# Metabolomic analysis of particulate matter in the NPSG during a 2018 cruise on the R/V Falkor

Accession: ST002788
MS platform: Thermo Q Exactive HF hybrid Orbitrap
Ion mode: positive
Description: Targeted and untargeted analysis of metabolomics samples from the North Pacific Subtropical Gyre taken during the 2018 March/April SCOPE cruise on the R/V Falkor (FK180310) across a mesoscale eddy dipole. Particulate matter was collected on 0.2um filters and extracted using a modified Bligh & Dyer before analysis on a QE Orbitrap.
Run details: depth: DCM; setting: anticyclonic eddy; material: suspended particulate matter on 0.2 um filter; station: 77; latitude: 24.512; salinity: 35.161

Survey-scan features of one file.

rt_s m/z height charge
1239 112.087 8.5e4 -
1240 637.782 2.5e5 -
1240 647.779 1.4e5 -
1240 128.817 1.3e5 -
1240 228.940 1.2e5 -
1240 678.815 1.2e5 -
1240 838.766 8.1e4 -
1241 438.865 2.9e5 -
1241 834.285 1.4e5 -
1241 196.941 1.3e5 -
1241 237.110 1.3e5 -
1241 532.834 1.2e5 -
1241 420.882 1.1e5 -
1241 602.847 1.0e5 -
1242 333.902 1.4e5 -
1242 644.840 1.4e5 -
1242 444.905 8.6e4 -
1243 865.285 1.5e5 -
1243 359.894 1.1e5 -
1244 227.280 1.9e5 -
1244 631.814 1.4e5 -
1244 435.855 1.2e5 -
1245 781.801 1.1e5 -
1245 234.077 1.0e5 -
1245 210.943 9.1e4 -
1246 638.777 1.7e5 -
1247 870.703 1.5e5 -
1247 251.125 1.1e5 -
1247 75.100 7.2e4 -
1247 700.764 1.8e5 -
1247 604.317 1.1e5 -
1247 90.092 9.1e4 -
1247 506.836 8.1e4 -
1247 111.056 7.6e4 -
1248 613.339 2.0e5 -
1248 315.907 1.8e5 -
1248 699.797 1.7e5 -
1248 444.855 1.5e5 -
1248 708.313 1.3e5 -
1249 227.279 1.8e5 -
1249 180.044 1.4e5 -
1249 892.779 1.4e5 -
1249 622.858 1.3e5 -
1249 273.737 9.4e4 -
1249 276.091 9.2e4 -
1250 86.061 9.6e4 -
1250 125.071 8.2e4 -
1251 750.802 9.5e4 -
1252 797.806 1.8e5 -
1252 637.791 1.6e5 -
1252 841.770 1.4e5 -
1252 152.948 1.3e5 -
1252 600.813 1.1e5 -
1252 291.887 1.1e5 -
1252 87.092 9.2e4 -
1253 886.765 2.1e5 -
1253 762.764 1.7e5 -
1253 84.964 1.3e5 -
1253 851.791 1.1e5 -
1253 209.942 9.2e4 -
1254 586.785 1.9e5 -
1254 125.082 1.5e5 -
1254 587.851 1.3e5 -
1254 798.750 1.3e5 -
1254 294.952 1.3e5 -
1254 743.748 8.9e4 -
1255 330.876 2.5e5 -
1255 750.304 1.7e5 -
1255 97.065 1.4e5 -
1255 726.789 1.2e5 -
1255 265.003 1.0e5 -
1255 630.783 2.4e5 -
1255 275.940 2.0e5 -
1255 809.800 1.7e5 -
1255 160.901 1.6e5 -
1255 253.962 1.4e5 -
1255 80.954 1.1e5 -
1255 181.170 9.8e4 -
1256 544.829 1.8e5 -
1256 425.853 1.8e5 -
1256 782.738 1.7e5 -
1256 758.726 1.4e5 -
1256 73.077 1.2e5 -
1256 359.894 1.1e5 -
1257 228.910 2.7e5 -
1257 168.066 9.5e4 -
1258 458.875 1.9e5 -
1259 788.789 2.4e5 -
1259 253.105 2.1e5 -
1259 662.815 2.0e5 -
1259 700.764 1.6e5 -
1259 186.918 1.2e5 -
1259 128.876 1.1e5 -
1259 700.799 1.1e5 -
1260 598.843 1.8e5 -
1260 436.841 1.8e5 -
1260 834.284 1.5e5 -
1261 671.835 2.4e5 -
1261 830.780 2.2e5 -
1261 292.883 2.0e5 -
1261 129.061 2.0e5 -
1261 792.294 1.6e5 -
1261 778.300 1.5e5 -
1261 820.291 1.4e5 -
1261 444.855 1.4e5 -
1261 677.313 1.3e5 -
1261 748.772 1.1e5 -
1262 268.902 2.6e5 -
1262 725.318 1.0e5 -
1263 82.538 2.0e5 -
1263 135.102 1.0e5 -
1263 810.772 2.0e5 -
1263 631.815 1.7e5 -
1263 315.937 1.6e5 -
1263 360.922 1.6e5 -
1264 754.785 2.8e5 -
1264 704.807 2.6e5 -
1264 838.766 2.2e5 -
1264 736.747 1.7e5 -
1264 332.869 1.2e5 -
1264 196.941 9.2e4 -
1265 358.854 1.7e5 -
1265 69.045 1.1e5 -
1266 92.037 1.4e5 -
1266 426.851 1.4e5 -
1266 209.942 1.2e5 -
1267 708.312 1.9e5 -
1267 629.843 1.9e5 -
1268 662.815 2.5e5 -
1268 477.842 2.4e5 -
1268 845.277 1.5e5 -
1268 842.712 1.4e5 -
1268 235.850 1.1e5 -
1268 359.895 1.1e5 -
1269 746.798 2.6e5 -
1269 761.796 2.4e5 -
1269 248.931 1.7e5 -
1269 635.320 1.4e5 -
1269 448.889 1.3e5 -
1269 444.906 1.1e5 -
1270 839.798 2.5e5 -
1270 714.768 2.1e5 -
1270 677.312 2.0e5 -
1270 872.771 1.9e5 -
1270 757.789 1.9e5 -
1270 532.834 1.5e5 -
1270 666.320 2.3e5 -
1270 874.805 2.0e5 -
1270 435.856 1.9e5 -
1271 128.876 1.5e5 -
1271 316.922 1.2e5 -
1272 895.784 2.4e5 -
1272 129.031 2.1e5 -
1272 719.304 1.8e5 -
1273 673.806 2.3e5 -
1273 253.932 2.3e5 -
1273 877.748 2.2e5 -
1273 780.714 1.3e5 -
1273 128.990 1.2e5 -
1273 726.788 1.1e5 -
1274 750.303 2.2e5 -
1274 227.277 1.7e5 -
1274 753.747 1.4e5 -
1274 386.887 1.4e5 -
1275 841.771 2.0e5 -
1275 865.786 1.8e5 -
1276 609.834 2.2e5 -
1276 128.845 2.2e5 -
1276 611.805 1.6e5 -
1277 359.922 2.9e5 -
1277 110.072 1.3e5 -
1278 881.791 2.5e5 -
1278 157.083 2.3e5 -
1278 689.773 2.1e5 -
1278 781.804 2.0e5 -
1278 765.743 1.1e5 -
1278 652.762 2.5e5 -
1278 674.749 2.5e5 -
1278 613.339 2.4e5 -
1278 531.834 2.4e5 -
1278 102.975 2.3e5 -
1278 591.358 2.2e5 -
1278 594.832 1.6e5 -
1278 549.367 1.5e5 -
1279 655.331 2.8e5 -
1279 608.777 2.6e5 -
1279 659.778 2.5e5 -
1279 713.825 2.4e5 -
1279 477.844 2.2e5 -
1279 715.798 2.2e5 -
1279 128.846 2.1e5 -
1279 571.348 2.0e5 -
1279 620.824 1.8e5 -
1279 186.918 9.9e4 -
1280 315.937 1.4e5 -
1281 514.834 2.4e5 -
1281 700.766 2.1e5 -
1281 132.102 1.4e5 -
1281 598.842 1.4e5 -
1281 65.014 1.2e5 -
1282 827.738 1.5e5 -
1282 254.914 1.2e5 -
1283 876.277 2.3e5 -
1283 213.939 2.3e5 -
1283 697.822 2.1e5 -
1283 129.062 2.0e5 -
1283 773.756 2.0e5 -
1283 531.816 1.9e5 -
1283 721.777 1.7e5 -
1283 582.339 1.4e5 -
1283 237.110 1.4e5 -
1283 123.007 1.3e5 -
1283 171.149 1.1e5 -
1284 805.759 1.9e5 -
1284 315.906 1.3e5 -
1284 710.286 1.0e5 -
1285 832.814 2.2e5 -
1285 740.817 2.1e5 -
1285 783.778 1.9e5 -
1285 780.836 1.9e5 -
1285 624.330 1.8e5 -
1285 846.748 1.7e5 -
1285 334.865 1.1e5 -
1285 532.870 1.1e5 -
1285 510.852 2.8e5 -
1285 708.313 2.3e5 2
1285 792.294 2.3e5 -
1285 877.748 2.2e5 -
1285 73.532 2.1e5 -
1285 196.941 1.8e5 -
1285 122.547 1.6e5 -
1285 784.745 1.3e5 -
1286 874.304 2.6e5 2
1286 755.816 2.6e5 -
1286 227.281 2.3e5 -
1286 145.980 1.8e5 -
1287 781.304 2.9e5 -
1287 848.720 2.7e5 -
1287 837.729 2.7e5 -
1287 739.313 2.7e5 -
1287 686.831 2.6e5 -
1287 435.856 2.5e5 -
1287 799.780 2.0e5 -
1287 537.875 1.9e5 -
1287 127.970 1.7e5 -
1287 316.921 1.1e5 -
1288 186.957 2.4e5 -
1288 678.816 2.0e5 -
1288 872.772 1.9e5 -
1289 711.757 2.6e5 -
1289 129.031 2.4e5 -
1289 622.358 2.4e5 2
1289 731.761 2.4e5 -
1289 413.860 1.8e5 -
1289 128.877 1.7e5 -
1289 463.900 1.3e5 -
1289 838.767 1.2e5 -
1290 823.294 2.9e5 -
1290 863.815 2.7e5 -
1290 443.904 2.1e5 -
1290 227.277 1.9e5 -
1290 677.311 1.4e5 -
1290 64.987 1.3e5 -
1290 841.769 1.3e5 -
1291 802.818 2.9e5 -
1291 865.285 2.3e5 -
1291 423.880 2.1e5 -
1291 171.099 1.5e5 -
1291 586.786 1.4e5 -
1292 357.908 2.4e5 -
1292 506.874 1.7e5 -
1293 111.055 2.5e5 -
1293 177.114 2.3e5 -
1293 100.025 1.9e5 -
1293 82.014 1.7e5 -
